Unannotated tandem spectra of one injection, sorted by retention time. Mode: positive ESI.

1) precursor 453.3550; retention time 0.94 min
70.0689,12; 83.0901,9; 100.1167,98; 111.0495,20; 139.0905,11; 140.0757,10; 182.1596,100; 209.1718,85; 210.1551,60; 210.1772,11; 211.1587,15; 226.1986,12; 343.3172,14; 453.3522,24

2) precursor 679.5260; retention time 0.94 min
182.1594,24; 209.1711,73; 210.1563,87; 211.1595,8; 226.1985,10; 326.2872,19; 336.2369,20; 435.3435,16; 436.3357,8; 452.3691,16; 453.3618,10; 552.4600,9; 661.5142,22; 679.5248,100

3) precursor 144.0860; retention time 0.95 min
77.0420,72; 89.0429,31; 90.0485,28; 91.0575,32; 101.0423,20; 103.0573,23; 115.0580,100; 116.0649,20; 117.0618,37; 117.0733,20; 127.0588,31; 128.0551,37; 142.0704,18; 144.0866,58

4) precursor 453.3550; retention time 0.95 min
84.0468,10; 98.1007,6; 100.0780,15; 100.0849,6; 100.1160,100; 111.0490,12; 139.0925,10; 182.1598,71; 209.1720,55; 210.1585,67; 226.1972,17; 326.2898,14; 336.2353,10; 453.3586,13

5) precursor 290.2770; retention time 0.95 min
73.0922,2; 74.0633,4; 85.1056,2; 88.0789,100; 89.0811,8; 100.1152,2; 118.0921,17; 119.0917,4; 242.2541,74; 243.2580,15; 244.2632,3

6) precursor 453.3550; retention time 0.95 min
82.0635,6; 100.1158,100; 111.0470,12; 128.0765,7; 147.1209,6; 182.1601,71; 183.1651,13; 209.1717,41; 210.1577,42; 226.2005,10; 326.2824,5; 343.3185,8; 435.3357,6; 453.3595,9

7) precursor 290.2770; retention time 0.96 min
74.0644,5; 84.0451,6; 88.0795,89; 100.0818,3; 104.0763,3; 118.0918,19; 122.0822,5; 164.9388,4; 180.9171,9; 182.1533,3; 210.2269,2; 242.2544,100; 243.2592,16; 273.2677,3

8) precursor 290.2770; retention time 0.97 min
88.0797,100; 89.0747,2; 89.0827,4; 118.0900,11; 242.2553,87; 243.2578,12; 272.2622,3

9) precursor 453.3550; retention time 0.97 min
83.0883,7; 84.0496,7; 100.0824,8; 100.1167,100; 111.0497,15; 128.0784,8; 182.1596,67; 183.1663,9; 209.1730,46; 210.1571,53; 211.1556,8; 226.1977,11; 343.3174,8; 453.3613,14

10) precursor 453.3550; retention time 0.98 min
100.0803,8; 100.1156,100; 101.1201,8; 110.0658,9; 111.0481,16; 182.1603,71; 183.1661,7; 209.1726,44; 210.1571,55; 226.1988,19; 227.1875,7; 343.3102,9; 435.3384,9; 453.3546,9

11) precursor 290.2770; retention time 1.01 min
74.0632,4; 88.0795,100; 89.0810,5; 118.0912,13; 242.2560,77; 243.2593,12; 272.2679,2

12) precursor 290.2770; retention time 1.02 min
74.0636,3; 88.0797,100; 89.0818,3; 118.0900,11; 242.2554,70; 243.2593,12; 290.2762,2

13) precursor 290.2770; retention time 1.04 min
74.0642,3; 88.0796,100; 89.0839,2; 118.0906,12; 242.2556,57; 243.2615,8

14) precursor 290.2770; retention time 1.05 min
74.0637,2; 86.0582,2; 88.0798,100; 89.0824,4; 118.0914,13; 242.2548,83; 243.2594,8

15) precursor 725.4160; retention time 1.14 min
70.0689,31; 84.0484,31; 86.1011,15; 102.0596,43; 115.0916,100; 119.0529,12; 136.0800,94; 137.0822,10; 141.1055,15; 198.1297,11; 226.1255,58; 231.1062,18; 247.1155,16; 249.1659,16

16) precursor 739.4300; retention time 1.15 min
70.0689,32; 84.0486,38; 84.0851,15; 86.1000,12; 102.0596,38; 115.0909,89; 129.1064,21; 136.0806,100; 198.1297,14; 226.1256,73; 231.1052,13; 235.1507,13; 247.1162,13; 254.2558,13

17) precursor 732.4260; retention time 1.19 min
70.0687,34; 84.0484,39; 86.1004,21; 91.0583,9; 102.0596,39; 115.0910,92; 119.0527,9; 136.0808,100; 198.1305,10; 226.1259,65; 231.1047,13; 247.1156,19; 249.1680,21; 254.2572,13

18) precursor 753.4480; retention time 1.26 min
70.0689,30; 84.0483,31; 84.0848,31; 86.1012,15; 102.0596,32; 115.0913,76; 129.1069,49; 136.0806,100; 198.1320,18; 226.1272,74; 247.1176,16; 249.1683,12; 254.2543,15; 389.1889,13

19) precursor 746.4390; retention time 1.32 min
70.0691,33; 84.0481,33; 86.0999,19; 102.0594,39; 115.0908,100; 136.0800,91; 169.1394,11; 198.1311,21; 226.1254,85; 247.1175,18; 249.1658,21; 254.2536,16; 389.1948,13; 620.3140,11

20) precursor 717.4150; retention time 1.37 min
70.0686,41; 84.0482,33; 101.0743,14; 102.0586,47; 115.0913,98; 120.0858,11; 136.0805,100; 137.0840,15; 141.1080,18; 198.1282,12; 226.1255,66; 235.1493,21; 247.1126,12; 645.4335,15

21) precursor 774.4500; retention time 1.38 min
70.0691,13; 84.0480,8; 86.0999,8; 102.0594,7; 115.0911,20; 136.0809,31; 140.1118,42; 141.1120,6; 185.1347,100; 186.1369,7; 198.1306,5; 226.1262,17; 296.1713,7; 564.4169,6

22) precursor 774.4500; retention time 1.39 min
70.0694,15; 84.0489,7; 86.1013,6; 102.0593,6; 115.0914,23; 136.0811,33; 140.1122,46; 141.1134,6; 185.1342,100; 198.1312,7; 226.1262,21; 247.1138,6; 296.1691,10; 564.4135,7

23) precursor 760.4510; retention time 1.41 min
70.0693,37; 84.0482,43; 84.0851,62; 86.1005,19; 102.0592,48; 115.0907,54; 129.1067,73; 136.0804,98; 198.1284,22; 226.1255,100; 247.1206,17; 249.1678,27; 389.1894,17; 620.3209,19

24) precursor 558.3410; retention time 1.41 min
142.0524,11; 203.0588,6; 334.2806,11; 378.2702,14; 396.2805,24; 438.2926,5; 439.2773,34; 457.2878,25; 458.2939,7; 496.3352,100; 497.3380,28; 540.3237,10; 541.3323,5; 558.3366,55

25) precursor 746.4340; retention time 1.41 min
70.0686,28; 84.0482,33; 86.1007,13; 91.0583,9; 102.0581,29; 115.0907,85; 136.0803,100; 198.1289,12; 203.1091,9; 226.1253,65; 231.1041,13; 247.1147,11; 249.1667,14; 268.2707,19

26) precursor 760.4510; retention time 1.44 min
70.0687,31; 84.0479,39; 84.0847,69; 86.0998,16; 102.0586,44; 115.0911,67; 129.1077,74; 136.0799,87; 198.1286,22; 226.1254,100; 247.1170,18; 249.1681,25; 268.2719,14; 620.3259,20

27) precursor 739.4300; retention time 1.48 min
70.0687,35; 84.0484,42; 91.0584,8; 102.0592,36; 115.0907,82; 119.0532,13; 136.0802,100; 141.1068,12; 198.1301,7; 226.1251,45; 231.1031,7; 235.1514,7; 247.1136,20; 249.1716,13

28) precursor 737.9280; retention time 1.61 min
70.0682,42; 84.0491,30; 86.1010,34; 91.0568,15; 102.0601,41; 115.0913,99; 119.0539,19; 136.0801,100; 169.0979,14; 198.1252,15; 208.1160,18; 226.1244,55; 247.1195,18; 249.1711,22

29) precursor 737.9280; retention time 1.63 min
70.0696,45; 84.0487,44; 86.1000,14; 102.0603,60; 115.0903,78; 136.0802,100; 202.0924,29; 213.0893,16; 226.1260,78; 249.1687,26; 275.1614,20; 326.1592,20; 344.1654,18; 620.3130,15

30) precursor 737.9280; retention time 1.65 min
70.0682,30; 84.0471,50; 86.0988,24; 102.0599,53; 115.0905,100; 136.0795,78; 137.0815,18; 226.1250,44; 243.1221,16; 247.1149,32; 249.1671,28; 282.2902,18; 326.1545,20; 523.2843,17
